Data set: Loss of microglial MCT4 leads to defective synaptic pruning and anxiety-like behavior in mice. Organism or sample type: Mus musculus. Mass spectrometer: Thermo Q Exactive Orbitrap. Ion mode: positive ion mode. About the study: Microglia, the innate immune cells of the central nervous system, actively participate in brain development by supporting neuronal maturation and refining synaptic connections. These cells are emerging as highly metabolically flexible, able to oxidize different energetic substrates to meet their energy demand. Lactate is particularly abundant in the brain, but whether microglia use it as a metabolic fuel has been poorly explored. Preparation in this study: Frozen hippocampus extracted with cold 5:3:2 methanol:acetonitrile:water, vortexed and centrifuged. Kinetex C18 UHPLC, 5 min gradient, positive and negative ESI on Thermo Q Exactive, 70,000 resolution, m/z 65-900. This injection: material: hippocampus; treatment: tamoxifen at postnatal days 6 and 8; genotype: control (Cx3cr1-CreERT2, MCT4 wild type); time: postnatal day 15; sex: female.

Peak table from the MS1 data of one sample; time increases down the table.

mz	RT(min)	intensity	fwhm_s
196.994	3.92	1.1e5	11
166.983	3.92	8.6e4	3
103.955	3.92	6.9e4	3
102.537	3.92	1.4e5	3
145.035	3.93	5.4e5	17
151.006	3.93	4.5e5	10
125.038	3.93	1.4e5	8
242.022	3.93	1.2e5	9
156.997	3.93	9.2e4	4
114.091	3.93	7.7e4	3
154.984	3.93	7.7e5	10
111.537	3.93	1.9e5	16
67.996	3.93	1.4e5	5
188.458	3.93	9.9e4	3
107.518	3.93	9.8e4	5
230.962	3.94	1.2e5	12
174.002	3.94	1.1e5	5
125.964	3.94	9.2e4	2
183.985	3.94	3.0e5	4
89.011	3.94	1.1e5	5
200.985	3.95	7.4e4	2
102.030	3.95	3.7e5	4
182.979	3.95	2.4e5	6
194.118	3.95	2.0e5	11
114.066	3.96	4.7e5	68
112.520	3.96	4.3e5	6
275.960	3.96	2.0e5	14
197.013	3.96	9.4e4	11
91.008	3.97	2.1e5	2
85.067	3.97	8.1e4	6
72.937	3.97	3.4e5	4
130.492	3.98	1.4e5	8
82.019	3.98	1.1e5	11
182.022	3.98	9.5e4	6
176.996	3.98	7.8e4	3
80.050	3.99	1.0e5	12
91.025	3.99	6.9e4	3
141.994	3.99	6.5e4	4
202.509	3.99	6.4e4	2
216.982	3.99	6.4e4	3
90.507	3.99	6.6e5	2
189.490	3.99	1.2e5	3
313.946	3.99	8.7e4	4
89.011	3.99	8.6e4	8
117.028	3.99	8.0e4	6
150.056	3.99	7.1e4	4
82.022	4.00	4.5e5	2
91.505	4.00	3.2e5	7
183.982	4.00	1.4e5	7
294.000	4.00	1.4e5	8
109.516	4.00	1.1e5	4
184.486	4.00	1.1e5	15
110.053	4.00	1.0e5	6
125.071	4.00	9.3e4	3
173.078	4.00	8.3e4	11
120.015	4.00	7.8e4	3
181.503	4.00	7.5e4	2
458.873	4.00	7.1e4	4
124.040	4.00	6.5e4	15
200.985	4.01	1.1e5	3
155.003	4.01	1.1e5	4
151.023	4.01	5.6e4	3
154.973	4.01	5.3e4	2
196.039	4.01	1.3e5	6
122.551	4.01	1.0e5	5
169.009	4.01	1.0e5	4
182.018	4.01	9.1e4	4
80.988	4.01	7.6e4	10
169.017	4.01	7.4e4	4
158.992	4.01	5.3e4	2
69.994	4.02	7.4e4	11
124.059	4.03	1.4e5	8
247.965	4.03	1.2e5	9
133.033	4.03	9.3e4	4
173.960	4.03	8.1e4	5
134.045	4.03	6.9e4	4
243.017	4.03	6.4e4	2
96.961	4.03	2.7e5	3
91.006	4.03	2.1e5	5
113.960	4.03	1.7e5	12
139.012	4.03	1.5e5	9
126.990	4.03	9.0e4	5
155.009	4.03	5.6e4	4
120.045	4.03	5.5e4	4
131.011	4.05	7.6e4	10
111.538	4.05	1.2e5	2
186.118	4.05	1.1e5	14
107.518	4.05	9.9e4	17
84.067	4.05	8.6e4	3
170.981	4.05	7.8e4	4
292.999	4.05	7.4e4	5
150.506	4.05	4.4e4	3
72.937	4.06	2.9e5	4
348.071	4.06	2.8e5	14
180.471	4.06	7.0e4	7
159.990	4.06	6.2e4	8
186.131	4.06	5.7e4	2
186.988	4.06	5.2e4	3
115.964	4.06	4.0e5	3
123.550	4.06	9.4e4	5
